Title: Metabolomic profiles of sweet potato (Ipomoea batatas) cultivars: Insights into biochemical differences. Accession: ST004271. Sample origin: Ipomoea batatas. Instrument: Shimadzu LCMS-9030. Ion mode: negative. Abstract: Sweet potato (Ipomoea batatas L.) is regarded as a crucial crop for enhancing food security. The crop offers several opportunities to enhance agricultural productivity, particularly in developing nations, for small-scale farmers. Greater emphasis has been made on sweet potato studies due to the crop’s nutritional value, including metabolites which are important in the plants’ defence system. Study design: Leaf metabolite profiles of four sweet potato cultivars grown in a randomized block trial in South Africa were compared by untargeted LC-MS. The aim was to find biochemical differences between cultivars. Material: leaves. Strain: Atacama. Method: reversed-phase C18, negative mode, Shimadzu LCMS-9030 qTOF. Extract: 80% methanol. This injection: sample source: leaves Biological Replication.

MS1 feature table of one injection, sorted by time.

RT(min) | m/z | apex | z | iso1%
6.92 | 596.0518 | 1.5e3 | - | -
6.92 | 596.4471 | 1.2e3 | - | -
6.93 | 863.3886 | 2.7e3 | - | -
6.93 | 581.2107 | 1.6e3 | - | -
6.93 | 596.1853 | 1.6e3 | - | -
6.93 | 545.2717 | 1.5e3 | - | -
6.93 | 953.5646 | 1.2e3 | - | -
6.93 | 975.5474 | 1.2e3 | - | -
6.93 | 995.6128 | 1.1e3 | - | -
6.94 | 579.1133 | 2.3e3 | - | -
6.94 | 445.7591 | 1.9e3 | - | -
6.94 | 579.7895 | 1.4e3 | - | -
6.94 | 595.9406 | 1.1e3 | - | -
6.94 | 596.1649 | 1.9e3 | - | -
6.94 | 596.0768 | 1.7e3 | - | -
6.94 | 595.8442 | 1.5e3 | - | -
6.95 | 596.2072 | 3.0e3 | - | -
6.95 | 577.2068 | 3.6e3 | - | -
6.95 | 922.5239 | 2.8e3 | 1 | 56
6.95 | 951.5500 | 1.8e3 | - | -
6.95 | 503.1956 | 1.8e3 | - | -
6.95 | 877.4659 | 1.4e3 | 1 | 53
6.96 | 965.5742 | 3.5e3 | - | -
6.96 | 944.5067 | 2.4e3 | - | -
6.96 | 580.1331 | 2.2e3 | - | -
6.96 | 599.1711 | 1.5e3 | - | -
6.96 | 279.1613 | 1.3e3 | - | -
6.96 | 980.5285 | 1.2e3 | - | -
6.96 | 579.3631 | 1.1e3 | 3 | 57
6.96 | 608.0768 | 2.0e3 | - | -
6.96 | 586.1648 | 3.6e3 | - | -
6.96 | 447.1006 | 3.1e3 | - | -
6.96 | 580.1945 | 1.9e3 | - | -
6.96 | 446.9717 | 1.5e3 | 3 | 63
6.96 | 481.2127 | 1.3e3 | - | -
6.96 | 475.2625 | 1.1e3 | - | -
6.97 | 446.6727 | 3.6e3 | - | -
6.97 | 606.0794 | 2.0e3 | - | -
6.97 | 963.5745 | 1.8e3 | - | -
6.97 | 894.4913 | 1.4e3 | - | -
6.97 | 593.1679 | 1.2e3 | - | -
6.97 | 974.4083 | 1.1e3 | - | -
6.97 | 945.5096 | 1.6e3 | - | -
6.97 | 443.3695 | 1.5e3 | - | -
6.97 | 570.1024 | 1.3e3 | - | -
6.97 | 448.4796 | 1.2e3 | - | -
6.98 | 446.0980 | 4.2e3 | - | -
6.98 | 446.7465 | 3.9e3 | - | -
6.98 | 446.6472 | 3.5e3 | 2 | 59
6.98 | 446.1466 | 2.9e3 | - | -
6.98 | 446.5471 | 2.4e3 | - | -
6.98 | 447.6399 | 2.3e3 | 1 | 33
6.98 | 446.8676 | 2.3e3 | - | -
6.98 | 447.5247 | 1.3e3 | - | -
6.98 | 446.5719 | 3.1e3 | - | -
6.98 | 448.0814 | 1.4e3 | 1 | 37
6.98 | 447.9829 | 1.2e3 | - | -
6.98 | 445.9480 | 4.1e3 | - | -
6.98 | 958.5460 | 3.4e3 | 1 | 59
6.98 | 447.5458 | 2.2e3 | - | -
6.98 | 544.1683 | 2.1e3 | - | -
6.98 | 443.0768 | 1.2e3 | - | -
6.98 | 482.8264 | 1.2e3 | 3 | 62
6.98 | 975.4029 | 1.0e3 | - | -
6.99 | 278.1535 | 4.3e3 | - | -
6.99 | 445.9013 | 4.3e3 | - | -
6.99 | 446.7213 | 3.9e3 | - | -
6.99 | 446.1729 | 3.6e3 | - | -
6.99 | 278.2210 | 2.9e3 | - | -
6.99 | 447.2042 | 1.9e3 | - | -
6.99 | 447.1737 | 1.9e3 | - | -
6.99 | 544.2175 | 1.9e3 | - | -
6.99 | 481.8039 | 1.7e3 | - | -
6.99 | 447.4978 | 1.4e3 | - | -
6.99 | 961.3663 | 1.1e3 | - | -
6.99 | 446.7741 | 3.7e3 | - | -
6.99 | 446.6000 | 3.2e3 | - | -
6.99 | 533.2896 | 2.8e3 | 1 | 29
6.99 | 446.4224 | 2.7e3 | 2 | 48
6.99 | 447.0020 | 2.2e3 | - | -
6.99 | 585.1560 | 1.8e3 | - | -
6.99 | 447.1226 | 1.6e3 | - | -
6.99 | 481.7695 | 1.6e3 | - | -
6.99 | 596.2184 | 1.5e3 | - | -
7.00 | 446.8037 | 3.2e3 | - | -
7.00 | 446.1263 | 2.8e3 | - | -
7.00 | 579.1593 | 2.3e3 | - | -
7.00 | 447.5812 | 2.2e3 | - | -
7.00 | 443.3058 | 1.8e3 | - | -
7.00 | 596.2365 | 1.6e3 | - | -
7.00 | 448.0139 | 1.2e3 | - | -
7.00 | 981.4500 | 1.2e3 | 1 | 59
7.00 | 443.6186 | 1.2e3 | - | -
7.00 | 481.6348 | 1.1e3 | - | -
7.00 | 529.1625 | 1.1e3 | - | -
7.00 | 446.1990 | 4.5e3 | - | -
7.00 | 950.4889 | 4.1e3 | - | -
7.00 | 447.0692 | 2.4e3 | - | -
7.00 | 590.1618 | 1.5e3 | - | -
7.00 | 444.3327 | 1.1e3 | - | -
